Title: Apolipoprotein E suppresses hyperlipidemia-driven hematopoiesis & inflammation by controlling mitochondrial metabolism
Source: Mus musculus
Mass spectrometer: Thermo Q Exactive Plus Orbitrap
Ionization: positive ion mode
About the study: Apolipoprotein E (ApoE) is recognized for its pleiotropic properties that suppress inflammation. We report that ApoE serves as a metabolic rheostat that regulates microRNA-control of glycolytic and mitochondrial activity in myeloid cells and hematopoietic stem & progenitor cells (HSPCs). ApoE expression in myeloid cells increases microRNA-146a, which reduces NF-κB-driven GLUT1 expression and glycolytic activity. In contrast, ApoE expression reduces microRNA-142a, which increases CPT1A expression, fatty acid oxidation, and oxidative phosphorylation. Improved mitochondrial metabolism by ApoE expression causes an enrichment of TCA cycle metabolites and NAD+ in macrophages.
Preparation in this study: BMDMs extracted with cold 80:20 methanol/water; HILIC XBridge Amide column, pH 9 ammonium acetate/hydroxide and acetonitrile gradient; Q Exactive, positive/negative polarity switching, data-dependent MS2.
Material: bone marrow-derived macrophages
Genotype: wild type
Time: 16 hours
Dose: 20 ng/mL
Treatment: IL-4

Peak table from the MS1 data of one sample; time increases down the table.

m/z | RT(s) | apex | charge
139.979 | 755 | 1.3e5 | -
120.957 | 755 | 1.1e5 | -
244.024 | 755 | 9.2e4 | -
218.974 | 755 | 8.4e4 | -
344.228 | 755 | 8.1e4 | -
256.176 | 755 | 7.9e4 | -
473.924 | 757 | 3.9e5 | -
451.942 | 757 | 2.8e5 | -
489.897 | 757 | 1.8e5 | -
302.063 | 757 | 1.8e5 | -
180.088 | 757 | 1.7e5 | -
593.873 | 757 | 1.6e5 | -
250.038 | 757 | 1.2e5 | -
331.992 | 758 | 1.2e6 | -
369.948 | 758 | 4.9e5 | -
367.997 | 758 | 3.6e5 | -
243.134 | 758 | 3.1e5 | -
446.986 | 758 | 2.9e5 | -
327.037 | 758 | 2.4e5 | -
312.155 | 758 | 2.3e5 | -
229.070 | 758 | 2.0e5 | -
349.019 | 758 | 1.9e5 | -
272.071 | 758 | 1.7e5 | -
684.957 | 758 | 1.2e5 | -
355.970 | 758 | 1.2e5 | -
192.033 | 758 | 1.2e5 | -
442.031 | 758 | 1.1e5 | -
347.966 | 758 | 8.3e4 | -
84.057 | 758 | 7.6e4 | -
258.110 | 760 | 1.2e6 | 1
565.010 | 760 | 8.0e5 | 1
483.045 | 760 | 7.3e5 | -
248.035 | 760 | 7.0e5 | -
543.029 | 760 | 6.3e5 | -
252.108 | 760 | 5.6e5 | -
212.009 | 760 | 5.1e5 | -
337.143 | 760 | 4.7e5 | -
120.066 | 760 | 3.9e5 | -
314.057 | 760 | 3.5e5 | -
400.093 | 760 | 2.5e5 | -
